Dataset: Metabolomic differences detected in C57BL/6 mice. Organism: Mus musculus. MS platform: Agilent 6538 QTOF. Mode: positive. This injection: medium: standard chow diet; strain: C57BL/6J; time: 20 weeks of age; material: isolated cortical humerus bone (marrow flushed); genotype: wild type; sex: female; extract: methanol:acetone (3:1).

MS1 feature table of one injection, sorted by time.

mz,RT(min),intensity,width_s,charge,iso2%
787.831,3.48,2.5e3,16,-,-
614.905,3.48,2.3e3,14,-,-
311.008,3.48,2.3e3,20,-,-
306.078,3.48,2.0e3,10,-,-
284.907,3.48,2.0e3,5,-,-
437.867,3.48,1.8e3,15,-,-
750.888,3.48,1.3e3,18,-,-
1075.766,3.48,1.2e3,18,-,-
565.275,3.50,6.6e3,8,-,-
106.062,3.50,6.3e3,12,-,-
855.817,3.50,2.5e3,26,-,-
614.379,3.50,2.4e3,10,-,-
906.816,3.50,2.4e3,27,-,-
573.332,3.50,2.3e3,12,-,-
923.805,3.50,2.2e3,29,-,-
777.799,3.50,2.0e3,19,-,-
178.154,3.50,2.0e3,78,-,-
661.865,3.50,1.6e3,12,-,-
240.171,3.50,1.5e3,8,-,-
1127.767,3.50,1.3e3,20,-,-
130.155,3.53,6.4e3,16,-,-
702.859,3.53,5.1e3,23,-,-
634.865,3.53,4.9e3,26,-,-
540.887,3.53,4.7e3,11,-,-
676.854,3.53,4.6e3,18,-,-
624.846,3.53,3.9e3,14,-,-
563.845,3.53,3.9e3,12,-,-
573.840,3.53,3.1e3,11,-,-
391.188,3.53,2.6e3,11,-,-
922.798,3.53,2.2e3,16,-,-
422.875,3.53,2.1e3,18,-,-
939.784,3.53,2.1e3,12,1,-
604.318,3.53,2.1e3,12,2,-
803.813,3.53,1.9e3,18,-,-
990.789,3.53,1.9e3,19,1,-
462.862,3.53,1.8e3,12,-,-
598.331,3.53,1.8e3,8,-,-
410.854,3.53,1.7e3,5,-,-
643.923,3.53,1.7e3,11,-,-
980.757,3.53,1.6e3,7,-,-
669.357,3.53,1.5e3,8,-,-
421.896,3.53,1.5e3,16,-,-
244.921,3.53,1.4e3,19,-,-
1110.780,3.53,1.4e3,14,-,-
1016.792,3.53,1.3e3,16,-,-
1084.774,3.53,1.2e3,12,-,-
830.796,3.53,1.2e3,18,-,-
404.905,3.55,5.1e3,10,-,-
556.856,3.55,4.8e3,18,-,-
472.898,3.55,4.5e3,19,-,-
378.897,3.55,3.3e3,22,-,-
447.894,3.55,3.2e3,7,-,-
854.803,3.55,2.5e3,15,-,-
802.797,3.55,2.5e3,15,-,-
845.789,3.55,2.2e3,26,-,-
666.831,3.55,2.1e3,15,1,-
561.865,3.55,2.1e3,8,-,-
1058.769,3.55,2.1e3,11,1,-
514.872,3.55,2.0e3,11,-,-
558.852,3.55,1.7e3,5,-,-
463.873,3.55,1.6e3,10,-,-
872.807,3.55,1.6e3,22,-,-
1158.708,3.55,1.4e3,7,-,-
716.366,3.55,1.4e3,10,-,-
1236.722,3.55,1.4e3,15,-,-
165.139,3.55,1.2e3,14,-,-
1184.717,3.55,1.1e3,8,1,-
336.925,3.57,5.9e3,25,-,-
598.842,3.57,3.7e3,16,1,-
442.222,3.57,3.5e3,10,-,-
650.399,3.57,3.2e3,11,2,-
744.839,3.57,3.1e3,12,-,-
786.826,3.57,2.9e3,14,-,-
369.178,3.57,2.5e3,10,-,-
870.789,3.57,2.3e3,16,-,-
948.806,3.57,2.3e3,10,-,-
282.271,3.57,2.2e3,38,-,-
693.843,3.57,2.1e3,16,-,-
913.779,3.57,1.9e3,27,1,-
812.830,3.57,1.9e3,22,-,-
1100.754,3.57,1.9e3,14,-,-
1048.744,3.57,1.7e3,12,1,-
694.824,3.57,1.7e3,7,-,-
175.952,3.57,1.6e3,7,-,-
617.858,3.57,1.4e3,8,-,-
315.156,3.57,1.2e3,10,-,-
154.120,3.57,1.2e3,8,-,-
1064.720,3.57,1.2e3,8,1,-
420.882,3.59,5.8e3,19,-,-
770.841,3.59,5.1e3,22,-,-
692.827,3.59,5.1e3,19,-,-
106.948,3.59,4.9e3,12,-,-
760.812,3.59,4.4e3,12,-,-
828.802,3.59,3.7e3,20,1,-
446.879,3.59,3.4e3,15,-,-
625.854,3.59,3.2e3,19,-,-
174.934,3.59,3.1e3,18,-,-
896.787,3.59,3.0e3,22,1,-
709.819,3.59,2.9e3,19,-,-
708.810,3.59,2.6e3,15,-,-
